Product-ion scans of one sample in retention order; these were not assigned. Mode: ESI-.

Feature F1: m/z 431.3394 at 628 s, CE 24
strong (>30%): 52.4783 59.4237 61.9870 78.0388 92.2669 121.6488 125.8178 152.0219

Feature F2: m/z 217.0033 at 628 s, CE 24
strong (>30%): 59.0125 61.9870 170.8868 171.8848
medium (5-30%): 125.8913 174.9919 215.0099 215.0521 215.1651 217.0030
weak (<5%): 61.0362

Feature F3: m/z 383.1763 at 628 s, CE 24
strong (>30%): 59.0126 297.1540 323.1525 325.1844
medium (5-30%): 61.9869 83.0490 92.0745 113.0229 116.9273 181.9842 359.1125

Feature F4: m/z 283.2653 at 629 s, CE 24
strong (>30%): 283.2649
weak (<5%): 281.2493

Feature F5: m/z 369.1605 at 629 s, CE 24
strong (>30%): 61.9870 92.0758 311.1695
medium (5-30%): 58.0690 59.0123 83.0489 135.9230 135.9332 146.8892 283.2640

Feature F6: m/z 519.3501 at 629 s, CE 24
strong (>30%): 61.9870 92.0739 416.2563 459.3304
medium (5-30%): 64.9891 70.9074 202.1948 234.0762

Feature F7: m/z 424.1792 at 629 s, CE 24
strong (>30%): 61.9869 92.0726 339.2005
medium (5-30%): 101.8596 148.8219 300.8975 340.2046 411.7803

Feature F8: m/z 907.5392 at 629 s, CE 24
strong (>30%): 64.9701 92.0730 206.9551 241.0115 395.9000 767.8010 905.5695

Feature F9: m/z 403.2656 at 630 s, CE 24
strong (>30%): 61.9869 269.0353 270.0345 403.2662
medium (5-30%): 71.0069 266.2587 281.8736 323.9053 337.7404 389.2855

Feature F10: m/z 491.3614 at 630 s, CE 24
strong (>30%): 61.9871 92.0743 146.9646 180.0343 244.7799 325.1819 460.0493 460.7094 480.3897

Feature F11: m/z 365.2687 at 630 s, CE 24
strong (>30%): 283.2649
medium (5-30%): 59.0125 61.9791 61.9869 81.0948 284.2682 297.1534 355.4005 365.2678

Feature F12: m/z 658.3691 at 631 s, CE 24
strong (>30%): 61.9871
medium (5-30%): 51.0702 71.0249 92.0756 156.9143 469.2631 651.1569

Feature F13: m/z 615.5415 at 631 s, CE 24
strong (>30%): 283.2651
medium (5-30%): 61.9870 284.2692 613.8340

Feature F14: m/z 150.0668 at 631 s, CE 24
strong (>30%): 61.9869 65.0132 65.9972 80.0494 83.0238 92.0240 109.0395 118.8988 150.0662
medium (5-30%): 57.9745 63.9913 77.9500 91.9306 92.0753 105.0446 108.8980 133.0929 136.0163 144.8440 146.0298

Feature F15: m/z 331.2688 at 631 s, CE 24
strong (>30%): 331.2679
medium (5-30%): 57.0682 219.1906 324.3649

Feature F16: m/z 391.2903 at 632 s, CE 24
strong (>30%): 59.0125
weak (<5%): 60.0158

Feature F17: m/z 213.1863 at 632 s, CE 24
strong (>30%): 213.1860
medium (5-30%): 57.9744 59.0125 61.0720 61.9870 80.0595 92.0722 99.8917 105.9231 135.0043 167.8721 168.9892 180.0335 180.8583 189.8523 197.9905
weak (<5%): 54.9795

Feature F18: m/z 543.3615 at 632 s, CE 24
strong (>30%): 61.9871 83.0237
medium (5-30%): 92.0722 146.9655 222.1390 258.2489 391.2336 486.5822

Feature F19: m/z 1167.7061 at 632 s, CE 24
strong (>30%): 92.0741 306.0844 398.1274 566.9518 873.3776 914.5823
medium (5-30%): 121.9843 376.6552 407.7395

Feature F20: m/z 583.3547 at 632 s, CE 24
strong (>30%): 391.2359 523.3296 551.3523
medium (5-30%): 55.0488 85.1182 102.8673 105.9446 274.2346

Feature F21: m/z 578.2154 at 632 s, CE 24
strong (>30%): 61.9870
medium (5-30%): 59.9753 65.9159 221.8742 304.7418 308.7570

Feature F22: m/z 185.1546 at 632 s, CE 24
strong (>30%): 59.0125 61.9870 115.9195 185.1540
medium (5-30%): 100.9324 102.9562 141.0909 151.9378 174.2043

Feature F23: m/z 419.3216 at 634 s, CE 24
strong (>30%): 59.0124 61.9869 280.0900 417.2117
medium (5-30%): 59.0152 107.0810 124.9510 199.8255 381.3004

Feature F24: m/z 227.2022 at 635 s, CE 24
strong (>30%): 227.2018
medium (5-30%): 61.9869 92.0729
weak (<5%): 83.0238 92.0781 100.0934 219.0932

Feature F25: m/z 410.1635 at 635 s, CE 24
strong (>30%): 325.1848
medium (5-30%): 54.0407 61.9869 171.0283 214.2588 239.2558 278.2346 279.1458 326.1883

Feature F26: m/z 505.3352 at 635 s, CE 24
strong (>30%): 59.0125
medium (5-30%): 445.3542 459.3294 460.3315
weak (<5%): 61.9870 92.0719 92.0769 116.1483 446.3588

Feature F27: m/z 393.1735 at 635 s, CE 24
strong (>30%): 59.0125
medium (5-30%): 60.0158 61.9869 311.1697 325.1843
weak (<5%): 60.9781 212.8599 267.7060 304.7012 312.1727 326.1864 340.9897

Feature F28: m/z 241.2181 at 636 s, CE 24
strong (>30%): 241.2177
medium (5-30%): 59.0124 61.9870 239.2011
weak (<5%): 53.0194 71.9235 92.0722 101.9481

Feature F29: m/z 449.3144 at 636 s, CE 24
strong (>30%): 61.9871 70.0252 80.0582 89.0233 92.0728 143.9904 204.8263 271.8446 334.1494 339.9862 358.3935 396.4106

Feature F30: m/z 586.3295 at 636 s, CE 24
strong (>30%): 61.9870
medium (5-30%): 92.0762 119.9186 255.2331
weak (<5%): 50.9518 51.0304 139.1551

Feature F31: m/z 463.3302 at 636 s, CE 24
strong (>30%): 59.0126 61.9870
medium (5-30%): 92.0733 404.7376 461.3355

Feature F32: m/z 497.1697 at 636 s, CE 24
strong (>30%): 497.1694
medium (5-30%): 55.0337 61.9869 111.0636 161.0132 397.4801

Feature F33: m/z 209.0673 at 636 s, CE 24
strong (>30%): 61.9870 92.0753 119.9620 191.0564 207.0117 209.0667
medium (5-30%): 59.0125 107.9250 117.0981 127.0001 177.8596 192.9825

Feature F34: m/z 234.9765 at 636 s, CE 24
strong (>30%): 59.0125
medium (5-30%): 61.9870 191.9835 233.1555
weak (<5%): 85.0662 94.9647 175.0618 201.9397 206.2537

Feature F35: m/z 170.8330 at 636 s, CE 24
strong (>30%): 125.8913 170.8326
medium (5-30%): 59.0124 61.9869 71.0488 89.0230 107.0064 127.1118 128.0704 134.8646 159.1516 168.8354 168.9884 169.0862
weak (<5%): 61.9898 63.9747

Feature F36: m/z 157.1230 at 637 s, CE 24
strong (>30%): 115.9197 157.1227
medium (5-30%): 59.0125 89.0229 98.9381 100.9324 113.9251
weak (<5%): 57.9743 61.9870 78.8756 99.9247 111.0801 116.9274

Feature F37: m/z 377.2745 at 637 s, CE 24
strong (>30%): 61.9870 92.0725 92.0777 117.0799 179.9527 185.8155 216.1451

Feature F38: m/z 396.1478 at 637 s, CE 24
strong (>30%): 61.9869 311.1697
medium (5-30%): 83.0490 92.0750 99.9824 117.9844 312.1721 339.2019

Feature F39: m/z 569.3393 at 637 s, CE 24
strong (>30%): 92.0759 391.2339 523.3373
medium (5-30%): 61.9870 392.2374 444.3577 476.7932

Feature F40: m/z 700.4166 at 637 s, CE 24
strong (>30%): 61.9871
medium (5-30%): 184.1034 188.9575 255.2323 296.6796 344.1611

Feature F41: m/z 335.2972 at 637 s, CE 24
strong (>30%): 335.2968
medium (5-30%): 51.0155 92.0723 238.9967 268.7994

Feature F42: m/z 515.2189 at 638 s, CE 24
strong (>30%): 383.1196
medium (5-30%): 61.9871 90.8893 159.9698 343.1553 384.1238

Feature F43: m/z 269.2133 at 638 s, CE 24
strong (>30%): 59.0126 269.2134
medium (5-30%): 61.9870 92.0746 267.2332

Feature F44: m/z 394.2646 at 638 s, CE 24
strong (>30%): 59.0125 61.9870 311.1712 325.1853
medium (5-30%): 50.9579 60.0157 61.9844 299.0105 326.1893 332.0339 373.1157

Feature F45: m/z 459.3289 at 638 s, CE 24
strong (>30%): 459.3281
medium (5-30%): 51.0376
weak (<5%): 51.0349 58.0518 92.0752 176.0156 203.1588 283.2615 314.9982 336.7736 364.7679 409.9201

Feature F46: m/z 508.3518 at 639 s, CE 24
strong (>30%): 59.0126 61.9871
medium (5-30%): 54.9624 146.9640 266.0816 460.3319 464.2629

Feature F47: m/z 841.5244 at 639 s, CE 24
strong (>30%): 92.0760 301.2184 377.2477 841.5261
medium (5-30%): 61.9868 92.0707 103.9957 172.8023 207.0970 241.0128 255.2329 317.2110 345.8205 463.4524 506.3172 539.2903 690.7335 737.1158

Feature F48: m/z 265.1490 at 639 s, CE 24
strong (>30%): 92.0754 265.1490
medium (5-30%): 61.9869 83.0238 138.8282 237.1603

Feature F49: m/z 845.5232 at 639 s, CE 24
strong (>30%): 83.0237 92.0762 214.8099 241.0110 306.2146

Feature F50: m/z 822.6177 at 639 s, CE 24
strong (>30%): 61.9871
medium (5-30%): 92.0746 92.8809 111.1022 201.0991 281.2491 285.0218 329.2491 469.7803 475.7780 521.0774 582.7298

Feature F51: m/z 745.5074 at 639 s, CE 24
strong (>30%): 253.2183 255.2339 281.2474 297.8846 637.0555

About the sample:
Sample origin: Homo sapiens
MS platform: Thermo Q Exactive Orbitrap
Sample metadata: material: cultured cells; strain: THP1; genotype: IFITM3 overexpression; chromatography: Reversed phase; ACQUITY UPLC HSS T3 (150 x 2.1mm,1.8um); group: THP1 Oe-IFITM3
Dataset: IFN-inducible phospholipid levels govern endosomal antiviral immunity
